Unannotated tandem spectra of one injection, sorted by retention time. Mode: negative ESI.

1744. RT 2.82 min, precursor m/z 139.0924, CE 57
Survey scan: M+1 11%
{139.092, 10000},{104.920, 2008},{82.176, 1931},{53.512, 1755}

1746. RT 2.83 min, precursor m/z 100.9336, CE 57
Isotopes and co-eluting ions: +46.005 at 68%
{100.934, 10000},{73.029, 4150},{83.498, 3482},{60.450, 3446},{60.598, 3289}

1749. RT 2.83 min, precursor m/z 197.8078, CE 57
{162.839, 10000},{197.808, 8057},{160.842, 3223}

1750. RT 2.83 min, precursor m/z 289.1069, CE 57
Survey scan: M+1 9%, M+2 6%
{183.082, 10000},{139.092, 1637},{248.996, 1079},{220.869, 1027},{269.003, 944},{91.043, 815}

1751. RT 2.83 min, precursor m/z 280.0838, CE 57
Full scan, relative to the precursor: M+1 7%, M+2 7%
{174.059, 10000},{64.072, 932},{81.001, 909},{56.030, 877}

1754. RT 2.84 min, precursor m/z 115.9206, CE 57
{115.921, 10000},{99.926, 7954},{57.350, 463},{65.888, 447},{72.174, 420}

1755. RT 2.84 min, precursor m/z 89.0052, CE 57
{59.013, 10000},{80.620, 9489},{81.990, 9298},{60.810, 8563},{53.740, 8396}

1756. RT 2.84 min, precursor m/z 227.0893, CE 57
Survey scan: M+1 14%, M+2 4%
{183.082, 10000},{92.996, 8135},{142.993, 6753},{165.072, 6279},{162.999, 5635},{227.090, 5181},{139.093, 2715},{126.002, 1458},{116.996, 1385},{111.005, 1217},{99.946, 1069},{52.970, 943}

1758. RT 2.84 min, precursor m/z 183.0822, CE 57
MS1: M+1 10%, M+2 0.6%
{183.082, 10000},{139.092, 9858}

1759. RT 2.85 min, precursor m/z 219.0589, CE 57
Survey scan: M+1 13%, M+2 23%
{183.082, 10000},{132.991, 1692},{104.995, 1654},{139.093, 1488}

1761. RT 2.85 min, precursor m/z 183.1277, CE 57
{139.092, 10000}

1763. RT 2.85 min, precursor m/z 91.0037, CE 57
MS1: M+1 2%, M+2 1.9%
{59.843, 10000},{59.069, 7446},{55.557, 7300}

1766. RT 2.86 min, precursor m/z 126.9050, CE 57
{126.905, 10000},{83.994, 123},{118.920, 119},{50.004, 108}

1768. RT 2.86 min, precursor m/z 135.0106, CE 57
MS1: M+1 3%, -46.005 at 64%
{80.965, 10000},{81.964, 2490},{127.055, 1843}

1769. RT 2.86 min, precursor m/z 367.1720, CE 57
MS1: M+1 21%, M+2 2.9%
{183.082, 10000},{139.092, 2585},{220.813, 1024},{104.917, 642},{55.019, 616}

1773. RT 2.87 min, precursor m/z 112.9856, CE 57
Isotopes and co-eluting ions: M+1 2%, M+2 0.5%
{68.996, 10000},{112.986, 415}

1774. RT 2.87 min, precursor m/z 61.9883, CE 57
{61.988, 10000}

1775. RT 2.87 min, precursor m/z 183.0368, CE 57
{139.092, 10000}

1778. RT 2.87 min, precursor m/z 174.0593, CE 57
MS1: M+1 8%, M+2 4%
{174.060, 10000},{99.926, 1575},{128.071, 1265},{115.920, 1212},{63.962, 1087}

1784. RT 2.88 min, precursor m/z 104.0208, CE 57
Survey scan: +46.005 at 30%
{63.513, 10000},{83.569, 9561},{56.725, 9268}

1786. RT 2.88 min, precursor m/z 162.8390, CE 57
{162.839, 10000},{118.992, 1278},{92.996, 833},{142.992, 378},{110.022, 136},{83.994, 133}

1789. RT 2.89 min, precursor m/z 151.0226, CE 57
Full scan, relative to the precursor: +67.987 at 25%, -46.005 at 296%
{131.014, 10000},{105.017, 9307},{79.957, 8931},{130.994, 4155}

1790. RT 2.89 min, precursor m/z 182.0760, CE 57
{139.092, 10000},{182.076, 1875},{138.086, 1711},{138.056, 406}

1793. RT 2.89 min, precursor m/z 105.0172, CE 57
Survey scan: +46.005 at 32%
{52.789, 10000},{63.211, 10000}

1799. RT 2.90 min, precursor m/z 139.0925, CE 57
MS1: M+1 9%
{139.092, 10000},{61.967, 1437}

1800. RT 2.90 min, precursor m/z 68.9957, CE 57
{68.996, 10000},{58.725, 237}

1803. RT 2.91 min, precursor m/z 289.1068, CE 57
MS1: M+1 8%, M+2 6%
{183.082, 10000},{139.093, 1556},{234.844, 735},{86.075, 550}

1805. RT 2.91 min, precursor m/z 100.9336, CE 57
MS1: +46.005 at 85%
{100.934, 10000},{76.105, 3520},{56.076, 3340}

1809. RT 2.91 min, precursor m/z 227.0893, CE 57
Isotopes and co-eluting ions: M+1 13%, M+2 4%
{183.082, 10000},{227.089, 7725},{165.072, 7397},{92.996, 4902},{142.993, 3259},{162.999, 2407},{139.092, 2358},{187.000, 1007}

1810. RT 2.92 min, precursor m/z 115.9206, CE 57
{115.921, 10000},{99.926, 9209},{104.912, 475},{55.962, 390}

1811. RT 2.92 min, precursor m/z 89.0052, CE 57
{60.726, 10000},{59.014, 9137},{51.582, 6950}

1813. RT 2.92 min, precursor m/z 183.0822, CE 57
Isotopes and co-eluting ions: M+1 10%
{183.082, 10000},{139.092, 9272}

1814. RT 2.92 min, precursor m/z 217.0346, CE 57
{183.082, 10000},{198.983, 1609},{139.093, 1395},{132.991, 954},{68.995, 860},{81.070, 800}

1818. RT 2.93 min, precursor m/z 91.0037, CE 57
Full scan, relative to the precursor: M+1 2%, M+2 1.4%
{50.372, 10000},{58.717, 9580},{79.673, 9360}

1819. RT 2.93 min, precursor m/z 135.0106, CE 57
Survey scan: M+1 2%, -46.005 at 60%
{80.965, 10000},{81.964, 2200}

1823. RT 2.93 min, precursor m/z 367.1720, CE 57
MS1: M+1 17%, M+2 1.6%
{183.082, 10000},{139.093, 1639},{221.987, 416},{237.967, 365},{216.983, 356}

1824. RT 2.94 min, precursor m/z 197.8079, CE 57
{162.839, 10000},{197.808, 8481},{160.842, 3689}

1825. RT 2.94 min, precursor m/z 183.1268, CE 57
{139.092, 10000}

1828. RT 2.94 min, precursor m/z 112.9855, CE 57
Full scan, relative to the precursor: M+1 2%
{68.996, 10000},{112.985, 423}

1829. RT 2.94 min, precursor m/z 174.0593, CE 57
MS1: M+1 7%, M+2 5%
{174.059, 10000},{99.925, 2937},{60.914, 1747},{110.969, 1648}

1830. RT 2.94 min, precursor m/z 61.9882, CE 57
{61.988, 10000}

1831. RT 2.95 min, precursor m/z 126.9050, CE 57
{126.905, 10000},{52.946, 104}

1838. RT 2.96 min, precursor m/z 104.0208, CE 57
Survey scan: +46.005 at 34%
{59.696, 10000},{92.272, 9619},{84.727, 9561},{65.939, 9526},{59.463, 9458},{63.135, 9390},{83.875, 9170},{55.722, 9160}

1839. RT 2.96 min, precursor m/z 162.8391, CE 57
{162.839, 10000},{118.993, 1875},{92.996, 799},{142.993, 427},{144.923, 134},{87.040, 132},{66.904, 124}

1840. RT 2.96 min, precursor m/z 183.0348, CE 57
{139.092, 10000}

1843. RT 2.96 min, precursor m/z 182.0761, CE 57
{139.092, 10000},{182.076, 2068},{138.086, 1868}

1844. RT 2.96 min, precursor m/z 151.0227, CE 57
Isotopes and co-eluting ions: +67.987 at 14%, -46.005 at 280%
{131.013, 10000},{79.957, 9009},{105.017, 8828},{104.914, 4595},{83.992, 4175},{88.040, 4084},{89.896, 3252},{52.058, 2922}

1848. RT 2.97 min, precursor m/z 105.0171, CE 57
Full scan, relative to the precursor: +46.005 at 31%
{98.540, 10000},{71.829, 9917},{79.024, 9448},{103.184, 9258},{72.525, 8569},{61.163, 8140}

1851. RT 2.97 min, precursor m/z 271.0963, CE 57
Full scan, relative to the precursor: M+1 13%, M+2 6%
{209.078, 10000},{183.082, 1588},{165.072, 722},{253.088, 629},{187.000, 558},{116.996, 529},{166.992, 504},{139.093, 451}

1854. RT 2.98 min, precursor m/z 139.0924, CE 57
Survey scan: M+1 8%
{139.092, 10000},{124.546, 1613},{50.873, 1531},{59.446, 1346}

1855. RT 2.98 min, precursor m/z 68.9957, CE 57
{68.996, 10000},{50.002, 312},{56.982, 269}

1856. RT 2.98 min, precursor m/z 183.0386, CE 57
{139.092, 10000}

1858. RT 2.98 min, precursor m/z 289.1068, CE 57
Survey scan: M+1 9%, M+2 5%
{183.082, 10000},{139.093, 2812},{184.085, 1331},{248.998, 1165},{74.025, 989},{141.946, 936},{149.144, 897}

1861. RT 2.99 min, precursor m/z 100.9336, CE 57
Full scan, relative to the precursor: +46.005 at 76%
{99.926, 10000},{100.934, 844},{100.926, 662}

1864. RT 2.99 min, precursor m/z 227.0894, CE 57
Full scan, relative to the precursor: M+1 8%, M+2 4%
{183.082, 10000},{165.072, 9312},{227.090, 8457},{92.996, 4102},{142.993, 3181},{139.092, 3083},{162.999, 2976},{116.996, 886},{121.081, 789},{90.999, 708}

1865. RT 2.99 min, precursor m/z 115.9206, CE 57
{115.921, 10000},{99.926, 6279},{57.319, 476},{57.715, 458}

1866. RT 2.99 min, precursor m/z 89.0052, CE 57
{69.670, 10000}

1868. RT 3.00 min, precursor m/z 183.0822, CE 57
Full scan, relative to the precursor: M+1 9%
{183.082, 10000},{139.092, 8350}

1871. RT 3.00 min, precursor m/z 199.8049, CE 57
{199.805, 10000},{162.839, 9751},{164.836, 9297},{58.977, 887},{154.068, 735},{140.830, 451}

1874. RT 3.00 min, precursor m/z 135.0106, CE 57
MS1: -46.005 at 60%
{80.965, 10000},{65.090, 2362},{127.050, 1958}

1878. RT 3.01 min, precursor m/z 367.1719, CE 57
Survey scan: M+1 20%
{183.082, 10000},{139.093, 1571},{104.913, 747},{250.183, 743},{322.970, 659},{88.109, 654}

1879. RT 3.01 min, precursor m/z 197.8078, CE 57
{162.839, 10000},{197.808, 8188},{160.842, 3708}

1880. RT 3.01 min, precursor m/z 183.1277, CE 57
{139.092, 10000}

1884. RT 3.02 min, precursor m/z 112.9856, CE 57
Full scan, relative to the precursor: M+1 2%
{68.996, 10000},{112.985, 325}

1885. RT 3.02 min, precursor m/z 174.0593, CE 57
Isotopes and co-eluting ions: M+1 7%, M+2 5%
{99.926, 10000},{174.059, 8345},{115.920, 7554}

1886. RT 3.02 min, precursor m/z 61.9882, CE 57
{61.988, 10000}

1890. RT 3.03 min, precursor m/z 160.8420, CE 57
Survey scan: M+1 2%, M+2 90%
{160.842, 10000},{116.928, 2477},{99.926, 433},{142.925, 374}

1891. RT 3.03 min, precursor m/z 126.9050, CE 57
{126.905, 10000},{104.919, 150},{83.993, 141},{56.924, 117},{59.947, 114}

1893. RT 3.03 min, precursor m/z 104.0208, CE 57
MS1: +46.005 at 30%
{90.749, 10000},{68.035, 8662}

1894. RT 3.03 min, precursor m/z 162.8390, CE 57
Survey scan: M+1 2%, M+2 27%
{162.839, 10000},{118.992, 1533},{92.996, 701},{142.992, 313},{70.094, 134},{118.926, 119},{143.130, 108}

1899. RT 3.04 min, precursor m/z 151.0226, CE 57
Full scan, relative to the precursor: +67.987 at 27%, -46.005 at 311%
{131.013, 10000},{105.017, 7671},{79.957, 4832},{88.040, 4026},{134.012, 2515}

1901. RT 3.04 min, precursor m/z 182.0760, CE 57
{139.092, 10000},{182.076, 1775},{138.086, 1453}

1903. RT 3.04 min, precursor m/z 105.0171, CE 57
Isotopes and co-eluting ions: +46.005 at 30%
{50.248, 10000},{74.117, 8574},{70.502, 7861}

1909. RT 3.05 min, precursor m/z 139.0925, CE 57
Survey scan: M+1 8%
{139.092, 10000},{52.754, 3853},{59.354, 3472},{64.922, 3206}

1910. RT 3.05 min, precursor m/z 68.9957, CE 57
{68.996, 10000},{60.119, 319},{61.269, 290}

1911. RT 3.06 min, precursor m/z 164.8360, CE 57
{164.836, 10000},{94.993, 420},{60.919, 345}

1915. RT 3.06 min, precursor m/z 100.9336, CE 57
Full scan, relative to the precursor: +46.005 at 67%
{100.933, 10000},{91.093, 2427}

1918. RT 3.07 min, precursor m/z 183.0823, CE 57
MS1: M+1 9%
{183.082, 10000},{139.092, 9302}

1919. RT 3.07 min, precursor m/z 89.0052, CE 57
{89.002, 10000},{84.007, 9824},{82.967, 9160},{80.946, 8336}

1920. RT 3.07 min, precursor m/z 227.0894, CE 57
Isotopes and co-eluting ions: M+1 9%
{92.996, 10000},{183.083, 7427},{165.072, 6963},{227.090, 6201},{142.993, 5674},{162.999, 4336},{139.092, 1378},{223.255, 1281},{69.051, 980},{58.928, 912}

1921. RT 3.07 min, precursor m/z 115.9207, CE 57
{115.921, 10000},{99.926, 8809},{102.698, 392},{105.486, 375}

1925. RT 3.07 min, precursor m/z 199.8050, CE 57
{199.805, 10000},{164.836, 9556},{162.839, 9395},{58.977, 686},{104.916, 385}

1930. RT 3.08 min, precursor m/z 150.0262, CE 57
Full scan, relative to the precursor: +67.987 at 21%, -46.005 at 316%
{130.017, 10000},{72.573, 2590},{56.983, 2551},{86.439, 2291},{85.306, 2281},{51.097, 2181},{82.750, 2126}

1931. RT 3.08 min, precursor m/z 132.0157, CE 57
{115.921, 10000},{126.824, 8696},{91.893, 7959},{79.672, 7651}

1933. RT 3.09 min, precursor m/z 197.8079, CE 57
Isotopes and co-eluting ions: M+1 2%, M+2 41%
{162.839, 10000},{197.808, 7529},{160.842, 3547}

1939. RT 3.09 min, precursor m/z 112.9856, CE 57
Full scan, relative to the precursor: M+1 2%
{68.996, 10000},{112.986, 383}

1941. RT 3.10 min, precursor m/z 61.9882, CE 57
{61.988, 10000}

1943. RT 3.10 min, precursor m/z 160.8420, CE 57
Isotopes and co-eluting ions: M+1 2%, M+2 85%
{160.842, 10000},{116.928, 2136},{142.925, 368},{99.926, 337},{118.076, 112},{67.930, 96}

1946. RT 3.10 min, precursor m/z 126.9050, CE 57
{126.905, 10000},{64.206, 116},{104.913, 113}

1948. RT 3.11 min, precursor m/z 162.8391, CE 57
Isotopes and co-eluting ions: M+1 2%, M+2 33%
{162.839, 10000},{118.992, 1304},{92.996, 706},{142.992, 319},{157.861, 131},{86.096, 129},{128.860, 115},{111.909, 113}

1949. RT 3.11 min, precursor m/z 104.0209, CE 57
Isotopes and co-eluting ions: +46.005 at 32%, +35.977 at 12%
{63.303, 10000},{104.022, 9561},{61.251, 9531},{69.381, 8843},{75.646, 8784},{85.981, 8394}

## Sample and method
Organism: Homo sapiens
MS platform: Thermo Q Exactive HF hybrid Orbitrap
Preparation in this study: Cells washed in PBS, scraped, extracted in ice-cold methanol with internal lipid standards; HILIC metabolomics and lipidomics on Q Exactive HF, positive and negative mode separately, full MS-ddMS2.
Run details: time: 4 days; strain: A549; material: A549 cells; treatment: mock infection (DMEM only); genotype: Human
Title: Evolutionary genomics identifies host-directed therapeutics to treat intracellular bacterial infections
